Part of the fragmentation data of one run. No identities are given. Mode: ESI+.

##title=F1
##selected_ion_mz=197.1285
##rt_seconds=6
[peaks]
113.029 (999), 155.075 (748), 155.112 (228), 155.974 (206), 152.920 (187), 137.897 (167), 179.111 (110), 118.912 (90), 136.928 (86), 155.036 (86)
137.104 (81), 113.947 (78), 58.070 (77), 114.946 (69), 154.968 (68), 141.083 (65), 140.068 (65), 137.065 (64)
END

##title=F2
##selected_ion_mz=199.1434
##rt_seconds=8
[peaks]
199.144 (999), 157.976 (374), 158.012 (213), 98.978 (165), 116.949 (132), 98.961 (129), 157.095 (105), 116.069 (66), 138.970 (60), 87.057 (59)
139.088 (46), 180.987 (43), 115.046 (39), 74.025 (38), 74.099 (38), 97.041 (36), 57.936 (33), 158.048 (31)
END

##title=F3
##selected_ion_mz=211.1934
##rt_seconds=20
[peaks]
88.109 (999), 127.042 (33), 169.090 (32), 102.119 (29), 149.056 (25), 169.057 (22), 169.102 (22), 127.063 (21)
END

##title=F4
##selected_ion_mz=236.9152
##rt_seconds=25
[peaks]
138.937 (999), 136.939 (576), 236.915 (460), 159.030 (31), 176.875 (23)
END

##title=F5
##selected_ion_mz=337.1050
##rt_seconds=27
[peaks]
337.105 (999), 250.223 (55), 255.080 (42), 292.878 (34), 255.106 (32), 255.073 (26), 279.102 (22), 277.130 (22), 176.875 (22), 239.160 (20)
178.871 (18), 138.942 (16), 239.072 (15), 172.913 (13), 128.954 (11), 112.896 (11), 238.916 (10), 59.064 (8)
END

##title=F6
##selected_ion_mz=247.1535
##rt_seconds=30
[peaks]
113.061 (999), 247.152 (525), 59.051 (384), 131.077 (313), 133.065 (298), 157.091 (285), 212.137 (257), 55.021 (232), 109.104 (231), 139.073 (206)
230.144 (161), 230.162 (115), 67.060 (93), 73.028 (84), 164.991 (78), 69.071 (76), 137.135 (71), 230.191 (69)
END

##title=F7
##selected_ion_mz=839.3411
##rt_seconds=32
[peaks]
453.167 (999), 425.136 (381), 839.339 (120)
END

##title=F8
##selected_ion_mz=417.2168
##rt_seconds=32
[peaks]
417.220 (999), 119.085 (603), 120.089 (363), 121.093 (99), 135.080 (39), 136.084 (31), 91.056 (21), 133.064 (19), 107.085 (18), 297.122 (17)
117.068 (15), 283.143 (14), 108.089 (13)
END

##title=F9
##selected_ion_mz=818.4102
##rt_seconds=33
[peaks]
415.211 (999), 432.238 (483), 387.180 (267), 818.410 (253), 404.206 (159), 119.086 (113), 281.138 (57), 135.080 (33)
END

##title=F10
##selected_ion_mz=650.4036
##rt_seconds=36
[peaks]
650.406 (999), 219.174 (649), 415.210 (244), 432.239 (136), 437.191 (68), 454.171 (62), 119.084 (61), 453.169 (46), 135.078 (23), 387.181 (19)
281.132 (19), 236.138 (18), 236.177 (18), 236.207 (18), 454.149 (17), 438.186 (16), 590.126 (14)
END

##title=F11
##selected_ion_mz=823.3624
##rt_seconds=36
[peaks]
437.193 (999), 823.366 (307), 409.162 (252), 453.169 (28)
END

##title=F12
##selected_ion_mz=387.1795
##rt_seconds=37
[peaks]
387.184 (999), 105.070 (502), 331.128 (457), 175.014 (155), 121.065 (102), 275.068 (55), 267.121 (45), 281.101 (37), 133.064 (28), 79.056 (23)
369.174 (22), 327.083 (22), 231.077 (21), 129.053 (20), 77.040 (20), 147.064 (17), 157.100 (16), 119.048 (15)
END

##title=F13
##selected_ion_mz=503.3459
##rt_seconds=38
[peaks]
88.113 (999), 89.116 (242), 416.215 (22)
END

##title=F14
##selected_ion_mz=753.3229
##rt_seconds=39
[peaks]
453.166 (999), 339.120 (398), 438.195 (247), 437.191 (214), 439.199 (200), 753.318 (149), 454.166 (20)
END

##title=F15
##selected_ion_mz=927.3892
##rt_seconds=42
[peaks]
513.180 (999), 927.382 (486), 867.360 (342), 453.161 (153), 513.122 (34)
END

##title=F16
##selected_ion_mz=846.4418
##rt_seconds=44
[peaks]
415.211 (999), 432.238 (324), 846.441 (126), 119.086 (122), 281.139 (115), 135.081 (49), 397.202 (35), 295.119 (31)
END

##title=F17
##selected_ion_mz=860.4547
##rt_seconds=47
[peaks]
429.228 (999), 446.254 (559), 860.456 (191), 415.210 (170), 119.086 (76), 432.242 (51), 133.100 (43), 281.140 (32), 437.195 (24), 295.157 (23)
295.117 (22)
END

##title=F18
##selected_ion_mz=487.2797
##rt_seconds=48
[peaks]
487.285 (999), 59.062 (126), 119.088 (47), 452.353 (43), 88.114 (39), 101.109 (30), 295.114 (19), 469.338 (12), 100.108 (8)
END

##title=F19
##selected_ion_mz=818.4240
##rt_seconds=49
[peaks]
387.191 (999), 415.214 (390), 818.429 (296), 404.218 (275), 416.213 (111), 432.240 (105), 331.131 (90), 251.128 (86), 417.219 (79), 119.086 (58)
403.235 (52), 252.130 (52), 385.202 (47), 281.137 (27), 386.211 (27), 133.065 (27), 433.244 (26), 253.131 (22)
END

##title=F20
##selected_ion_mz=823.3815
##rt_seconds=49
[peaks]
437.193 (999), 823.377 (540), 409.173 (313), 438.199 (86), 455.170 (85), 453.165 (74), 408.188 (63), 439.199 (54), 454.168 (40), 407.183 (32)
END

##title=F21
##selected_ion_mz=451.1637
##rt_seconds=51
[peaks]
451.161 (999), 395.100 (241), 331.131 (208), 377.094 (107), 433.156 (93), 387.191 (81), 175.015 (72), 321.027 (32), 313.119 (31), 275.068 (26)
165.033 (25), 339.033 (23), 434.185 (22), 369.188 (21), 227.046 (15), 119.083 (13), 147.018 (13), 181.028 (12)
END

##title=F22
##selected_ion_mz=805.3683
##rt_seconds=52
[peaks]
437.193 (999), 805.371 (336), 391.178 (170), 421.219 (37), 407.182 (20)
END

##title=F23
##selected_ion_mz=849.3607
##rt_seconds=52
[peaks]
435.162 (999), 437.193 (480), 416.213 (91), 453.169 (84), 417.217 (70), 418.219 (41), 415.213 (41), 433.240 (29)
END

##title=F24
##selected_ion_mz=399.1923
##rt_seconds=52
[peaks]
343.130 (999), 399.196 (705), 287.068 (202), 119.087 (171), 338.968 (138), 227.047 (96), 175.014 (64), 283.104 (46), 235.146 (46), 220.130 (32)
83.050 (31), 235.158 (31), 129.069 (26), 199.072 (25), 256.955 (21), 299.160 (20)
END

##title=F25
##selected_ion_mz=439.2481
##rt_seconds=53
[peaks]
119.086 (999), 439.245 (902), 261.110 (483), 133.065 (218), 304.126 (104), 305.176 (82), 422.301 (79), 403.322 (76), 421.342 (70), 171.113 (69)
303.113 (66), 263.130 (55), 421.324 (55), 379.213 (54), 111.043 (49)
END

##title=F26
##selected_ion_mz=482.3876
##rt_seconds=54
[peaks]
447.348 (999), 465.356 (939), 429.334 (804), 401.343 (370), 411.327 (366), 422.223 (231), 419.352 (170), 279.230 (101), 283.180 (100), 405.333 (88)
331.263 (82), 387.321 (79), 421.220 (75), 345.276 (65), 464.352 (57), 305.254 (56), 351.253 (55), 315.231 (49)
END

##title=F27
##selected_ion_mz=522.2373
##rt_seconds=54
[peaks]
449.148 (999), 393.085 (418), 522.238 (194), 337.024 (120), 505.217 (103), 260.991 (57), 466.170 (24)
END

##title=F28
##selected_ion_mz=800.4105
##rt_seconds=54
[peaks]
415.213 (999), 399.196 (444), 369.183 (394), 432.235 (348), 386.217 (214), 251.128 (196), 387.177 (148), 397.202 (130), 416.220 (130), 119.085 (103)
133.065 (97), 414.230 (93), 313.121 (93), 398.198 (91), 385.207 (90), 201.132 (70), 449.167 (69), 402.228 (66)
END

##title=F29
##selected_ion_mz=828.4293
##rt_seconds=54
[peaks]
397.202 (999), 414.226 (927), 415.212 (399), 828.430 (267), 263.130 (237), 432.236 (204), 119.086 (175), 460.271 (84), 444.256 (69), 437.186 (56)
135.082 (42), 438.203 (41), 413.254 (37), 207.107 (26), 247.125 (22)
END

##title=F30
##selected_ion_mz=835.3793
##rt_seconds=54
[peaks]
421.202 (999), 437.192 (755), 453.165 (60), 423.158 (32), 420.190 (31), 439.207 (23)
END

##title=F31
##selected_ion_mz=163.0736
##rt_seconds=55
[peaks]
163.076 (999), 105.034 (921), 77.041 (641), 51.025 (86), 102.971 (36), 103.091 (27), 102.090 (27), 57.078 (27), 58.068 (20)
END

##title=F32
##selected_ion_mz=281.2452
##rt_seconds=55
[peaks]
133.065 (999), 105.070 (129), 135.080 (118), 263.236 (72), 245.227 (63), 161.014 (48), 147.064 (47), 69.037 (46), 119.086 (44), 107.085 (44)
197.112 (42), 83.049 (41), 160.992 (39), 253.247 (39), 91.055 (38), 151.075 (36), 98.976 (34), 127.087 (32)
END

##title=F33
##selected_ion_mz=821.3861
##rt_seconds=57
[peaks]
407.182 (999), 437.194 (894), 821.393 (459), 479.240 (170), 453.169 (146), 423.156 (63), 407.140 (21)
END

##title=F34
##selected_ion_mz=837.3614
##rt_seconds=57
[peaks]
423.156 (999), 453.169 (955), 495.216 (399), 837.371 (348), 422.199 (66), 452.163 (59), 777.270 (58), 438.200 (56), 421.210 (52), 422.220 (43)
423.215 (40), 495.255 (37), 435.171 (35), 422.139 (29), 455.165 (27), 525.271 (26)
END

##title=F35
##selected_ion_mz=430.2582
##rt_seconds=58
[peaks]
430.258 (999), 133.065 (681), 88.113 (526), 251.129 (496), 413.198 (184), 279.126 (101), 385.204 (100), 119.084 (52), 367.188 (34), 395.175 (30)
105.071 (25), 395.192 (23), 314.118 (19), 263.133 (17), 133.098 (16), 199.107 (15), 413.284 (14), 102.123 (14)
END

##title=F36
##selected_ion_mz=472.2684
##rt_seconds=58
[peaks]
88.113 (999), 427.208 (497), 391.351 (390), 119.087 (382), 427.224 (302), 419.346 (227), 455.244 (184), 153.091 (145), 437.361 (142), 437.240 (129)
303.153 (129), 102.129 (125), 412.126 (100), 88.077 (98), 133.065 (92), 321.171 (88), 91.060 (88), 311.182 (87)
END

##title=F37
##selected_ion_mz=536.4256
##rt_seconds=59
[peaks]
501.396 (999), 449.148 (280), 519.234 (261), 483.385 (253), 223.170 (193), 519.403 (184), 465.376 (132), 277.215 (125), 393.090 (118), 251.200 (110)
399.181 (104), 451.162 (88), 405.302 (80), 389.274 (77), 518.390 (76), 279.125 (71), 395.105 (71), 133.064 (66)
END

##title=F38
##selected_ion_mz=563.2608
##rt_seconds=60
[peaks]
59.063 (999), 503.295 (306), 503.322 (277), 503.247 (208), 251.132 (189), 503.112 (148), 503.188 (148), 459.166 (142), 519.184 (120), 398.977 (106)
365.140 (101), 337.200 (97), 546.230 (93), 546.253 (93), 296.250 (91), 527.304 (91), 504.167 (89), 421.201 (81)
END

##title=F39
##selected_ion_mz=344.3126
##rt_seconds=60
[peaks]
327.079 (999), 327.011 (284), 98.985 (104), 251.004 (90), 163.077 (86), 174.992 (85), 164.080 (79), 295.224 (70), 251.044 (65), 215.028 (52)
327.206 (44), 153.068 (34), 309.248 (33), 152.062 (33), 233.036 (33), 327.254 (30), 228.096 (27), 251.055 (26)
END

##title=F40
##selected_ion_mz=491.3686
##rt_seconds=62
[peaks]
491.367 (999), 432.219 (308), 455.357 (232), 413.345 (202), 473.342 (134), 473.367 (125), 403.346 (120), 59.063 (110), 341.243 (71), 435.178 (60)
431.202 (53), 146.980 (47), 289.151 (44), 104.108 (39), 101.107 (32), 408.225 (26), 387.255 (25), 371.211 (25)
END

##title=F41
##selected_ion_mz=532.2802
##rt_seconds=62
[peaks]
532.280 (999), 473.200 (70), 497.391 (53), 515.362 (47), 497.347 (39), 431.257 (37), 119.087 (35), 473.221 (35), 133.079 (31), 515.389 (30)
117.106 (22), 118.085 (20), 88.113 (17), 100.114 (16), 177.107 (16), 479.343 (13), 147.084 (11), 59.062 (9)
END

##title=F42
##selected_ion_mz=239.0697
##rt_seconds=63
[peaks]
197.097 (999), 154.084 (898), 155.043 (624), 163.073 (355), 127.051 (314), 84.089 (306), 179.115 (298), 152.066 (206), 105.038 (171), 222.124 (166)
180.976 (150), 110.025 (117)
END

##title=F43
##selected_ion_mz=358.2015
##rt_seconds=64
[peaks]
358.201 (999), 341.092 (365), 313.141 (339), 149.022 (183), 205.086 (119), 91.055 (67), 239.077 (45), 173.132 (41), 256.964 (39), 309.212 (27)
228.056 (21), 251.044 (16), 253.143 (15), 341.189 (14), 229.053 (13), 247.055 (12), 152.061 (12), 196.916 (11)
END

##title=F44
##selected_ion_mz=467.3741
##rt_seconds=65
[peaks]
431.345 (999), 413.340 (947), 449.351 (718), 347.142 (342), 407.182 (303), 337.230 (286), 449.372 (281), 389.352 (277), 403.352 (266), 431.372 (210)
407.149 (189), 317.246 (139), 301.214 (135), 385.325 (122), 407.340 (94), 227.197 (94), 215.176 (91), 95.088 (91)
END

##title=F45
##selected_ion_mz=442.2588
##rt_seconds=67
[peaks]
397.200 (999), 263.126 (659), 442.260 (485), 119.086 (159), 135.079 (64), 133.064 (35), 207.100 (27), 171.117 (26), 83.050 (25), 199.107 (23)
111.049 (23)
END

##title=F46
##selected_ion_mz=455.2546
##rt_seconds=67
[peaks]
455.253 (999), 59.063 (501), 119.084 (25), 419.357 (14), 395.159 (13), 395.221 (13), 240.165 (11)
END

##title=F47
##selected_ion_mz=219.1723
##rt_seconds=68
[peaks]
98.977 (999), 219.175 (805), 159.031 (334), 158.997 (135), 203.144 (91), 189.124 (88), 149.096 (81), 54.988 (60), 174.109 (34), 99.011 (28)
71.954 (28), 119.085 (27), 121.102 (25), 129.072 (24), 93.070 (23), 131.084 (22), 159.082 (21), 133.066 (21)
END

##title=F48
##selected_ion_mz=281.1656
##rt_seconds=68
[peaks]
151.028 (999), 150.026 (638), 149.023 (549), 281.165 (457), 207.093 (135), 127.084 (72), 100.973 (66), 161.006 (60), 245.232 (59), 121.032 (56)
239.147 (51), 57.074 (50), 206.080 (47), 98.976 (45), 135.078 (43), 95.085 (41), 109.104 (39), 220.972 (32)
END

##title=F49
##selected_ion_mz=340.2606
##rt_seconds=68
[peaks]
340.262 (999), 74.098 (898), 323.190 (182), 305.243 (127), 323.203 (104), 298.182 (100), 159.996 (92), 98.981 (77), 323.251 (69), 322.250 (52)
255.171 (46), 239.150 (45), 171.089 (38), 155.109 (36), 83.083 (35), 305.256 (34), 213.122 (28), 171.081 (25)
END

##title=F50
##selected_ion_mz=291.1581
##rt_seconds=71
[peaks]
291.161 (999), 133.065 (483), 105.071 (151), 274.200 (135), 228.192 (99), 208.171 (94), 99.042 (81), 273.214 (81), 109.103 (51), 198.145 (46)
141.094 (19), 137.132 (19), 119.084 (18)
END

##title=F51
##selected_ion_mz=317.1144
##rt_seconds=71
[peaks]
256.964 (999), 317.112 (950), 196.918 (306), 300.265 (286), 98.973 (208), 69.076 (146), 300.232 (114), 196.985 (93), 282.253 (37), 197.051 (31)
END

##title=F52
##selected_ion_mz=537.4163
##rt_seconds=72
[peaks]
537.414 (999), 519.408 (611), 520.239 (588), 501.384 (407), 502.394 (319), 450.140 (260), 465.377 (196), 406.307 (128), 337.008 (117), 520.409 (104)
105.073 (102), 466.380 (98), 389.341 (90), 393.083 (87), 223.170 (81), 501.341 (81), 449.137 (77), 407.268 (73)
END

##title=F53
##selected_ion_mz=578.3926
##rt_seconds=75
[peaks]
520.338 (999), 184.073 (156), 578.391 (142), 502.327 (72), 104.107 (22)
END

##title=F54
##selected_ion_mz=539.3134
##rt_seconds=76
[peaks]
539.311 (999), 502.331 (165), 455.192 (85), 104.108 (75), 521.414 (58), 319.204 (56), 504.411 (48), 502.267 (41), 240.101 (34), 337.285 (33)
509.775 (33), 439.205 (25), 455.171 (18), 162.943 (17), 520.348 (17), 520.363 (17), 503.418 (17), 500.777 (14)
END

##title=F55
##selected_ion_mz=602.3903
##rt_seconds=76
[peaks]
544.341 (999), 602.394 (126), 184.074 (119), 526.328 (59), 104.108 (29), 542.314 (28)
END

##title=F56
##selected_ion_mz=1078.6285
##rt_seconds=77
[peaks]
1078.633 (999), 542.320 (285), 558.295 (162), 566.323 (128), 559.301 (113), 483.247 (23), 499.222 (21), 543.323 (17), 500.228 (14), 1061.665 (12)
1075.163 (11), 975.395 (9), 104.109 (8), 1075.232 (7), 1063.670 (7), 544.326 (7), 520.331 (7), 507.250 (7)
END

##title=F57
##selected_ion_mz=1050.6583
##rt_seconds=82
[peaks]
1050.653 (999), 542.323 (120), 520.340 (68), 1039.667 (58), 521.344 (40), 558.292 (37), 543.325 (32), 1038.649 (25), 518.323 (24), 1037.660 (16)
483.247 (14), 582.289 (13), 531.327 (11), 534.292 (10), 530.312 (9), 559.299 (7), 502.328 (7), 184.074 (6)
END

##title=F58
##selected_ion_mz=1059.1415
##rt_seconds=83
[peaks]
1059.144 (999), 542.319 (175), 518.317 (127), 520.341 (85), 558.292 (77), 519.324 (53), 543.334 (46), 483.255 (43), 799.485 (38), 998.509 (35)
559.297 (33), 567.316 (33), 566.340 (32), 1037.676 (31), 544.328 (26), 496.329 (24), 104.106 (24), 484.245 (21)
END

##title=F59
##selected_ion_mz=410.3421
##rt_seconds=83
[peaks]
410.345 (999), 393.322 (872), 239.149 (839), 375.290 (314), 357.274 (311), 350.170 (179), 133.086 (160), 89.061 (150), 333.276 (137), 339.270 (112)
315.268 (90), 177.113 (75), 347.291 (60), 231.210 (58), 287.270 (46), 227.174 (45), 291.232 (35), 215.181 (35)
END

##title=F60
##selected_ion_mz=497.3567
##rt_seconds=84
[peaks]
184.073 (999), 185.076 (291), 479.330 (89), 125.000 (44), 86.097 (26)
END

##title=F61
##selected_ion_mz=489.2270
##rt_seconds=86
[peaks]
489.226 (999), 59.063 (252), 105.071 (54), 431.185 (41), 472.289 (36), 369.173 (33), 433.115 (29), 429.153 (26), 383.148 (24), 249.114 (24)
119.047 (23), 250.110 (23), 472.402 (22), 416.214 (21), 416.237 (17), 471.265 (15), 279.110 (14), 454.398 (13)
END

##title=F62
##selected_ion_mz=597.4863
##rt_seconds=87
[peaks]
496.338 (999), 597.478 (776), 184.072 (250), 497.347 (145), 59.062 (94), 535.290 (70), 478.332 (56), 498.342 (45), 580.168 (39), 478.310 (36)
104.107 (28), 562.429 (23), 537.335 (21)
END

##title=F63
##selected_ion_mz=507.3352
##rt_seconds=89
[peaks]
507.330 (999), 496.338 (620), 459.245 (271), 184.071 (204), 490.226 (153), 478.326 (141), 366.273 (93), 104.107 (67), 313.273 (64), 462.278 (45)
415.195 (35), 146.983 (30), 447.166 (30), 267.162 (25), 391.106 (25), 370.177 (24), 249.109 (23), 105.070 (19)
END

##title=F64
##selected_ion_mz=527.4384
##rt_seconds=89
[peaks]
527.436 (999), 510.319 (355), 59.063 (177), 478.328 (173), 460.247 (150), 104.108 (127), 518.340 (88), 494.325 (86), 313.273 (82), 219.174 (75)
184.081 (74), 341.181 (72), 509.286 (70), 492.309 (69), 184.069 (63), 86.094 (58), 239.081 (48), 203.010 (44)
END

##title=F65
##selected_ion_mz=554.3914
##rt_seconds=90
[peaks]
496.339 (999), 184.073 (174), 554.393 (120), 478.329 (75), 104.107 (25)
END

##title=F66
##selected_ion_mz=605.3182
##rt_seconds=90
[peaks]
605.322 (999), 547.357 (756), 546.350 (85), 59.061 (51), 603.527 (49), 529.358 (46), 603.477 (41), 59.070 (34)
END

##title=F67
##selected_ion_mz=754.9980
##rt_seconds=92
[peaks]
518.319 (999), 496.336 (896), 754.991 (362), 459.248 (233), 184.072 (90), 478.329 (76), 519.323 (43), 104.109 (41), 497.343 (29), 313.277 (27)
END

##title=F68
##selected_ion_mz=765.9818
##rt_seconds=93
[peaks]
518.320 (999), 459.247 (274), 765.982 (176), 519.322 (30)
END

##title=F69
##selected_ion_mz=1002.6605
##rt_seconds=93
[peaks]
1002.655 (999), 991.671 (275), 496.338 (97), 518.320 (64), 534.298 (43), 992.667 (30), 459.243 (12), 510.358 (10), 478.325 (9), 599.433 (8)
184.071 (8), 497.332 (6), 991.738 (6)
END

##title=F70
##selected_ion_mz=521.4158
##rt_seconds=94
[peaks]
521.422 (999), 184.073 (466), 462.257 (378), 503.409 (300), 503.334 (223), 185.076 (136), 104.108 (128), 461.254 (101), 504.243 (92), 391.359 (92)
467.383 (60), 485.400 (50), 105.112 (48), 457.412 (43), 223.169 (36), 375.367 (36), 504.342 (30), 357.348 (28)
END

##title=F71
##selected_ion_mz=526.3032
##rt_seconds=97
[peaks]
483.252 (999), 518.314 (885), 104.107 (416), 459.259 (343), 186.081 (318), 184.071 (281), 491.362 (256), 509.411 (239), 465.243 (198), 481.333 (186)
327.209 (183), 508.356 (175), 185.074 (173), 466.140 (163), 133.083 (147), 203.008 (134), 459.238 (116), 341.181 (113)
END

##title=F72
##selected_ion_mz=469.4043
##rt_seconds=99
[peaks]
284.178 (999), 283.174 (925), 452.366 (527), 433.366 (269), 133.086 (246), 415.357 (191), 89.061 (169), 177.111 (120), 134.090 (94), 178.116 (68)
451.379 (54), 90.064 (40), 405.371 (32), 239.148 (31), 195.122 (23), 240.150 (21)
END

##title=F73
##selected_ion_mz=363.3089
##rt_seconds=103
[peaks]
195.121 (999), 262.153 (222), 242.988 (201), 133.085 (192), 346.024 (176), 285.167 (130), 281.188 (115), 89.058 (113), 242.999 (80), 198.977 (73)
346.006 (64), 302.036 (60), 84.080 (47), 280.208 (29), 242.952 (27), 59.061 (26)
END

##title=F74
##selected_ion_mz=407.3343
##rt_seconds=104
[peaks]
239.147 (999), 149.024 (965), 239.167 (611), 89.066 (456), 390.254 (347), 347.203 (245), 324.222 (237), 264.150 (214), 133.085 (202), 347.216 (164)
307.672 (154), 135.120 (153), 88.111 (124), 347.184 (123), 240.107 (68), 59.067 (67), 167.078 (57)
END

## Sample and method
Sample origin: Homo sapiens
Study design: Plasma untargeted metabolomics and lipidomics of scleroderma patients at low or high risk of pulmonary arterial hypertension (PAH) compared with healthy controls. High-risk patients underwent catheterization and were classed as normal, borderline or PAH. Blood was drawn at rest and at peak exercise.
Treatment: peak exercise
Method: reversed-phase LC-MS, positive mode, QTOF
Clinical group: healthy control
Material: plasma
Study: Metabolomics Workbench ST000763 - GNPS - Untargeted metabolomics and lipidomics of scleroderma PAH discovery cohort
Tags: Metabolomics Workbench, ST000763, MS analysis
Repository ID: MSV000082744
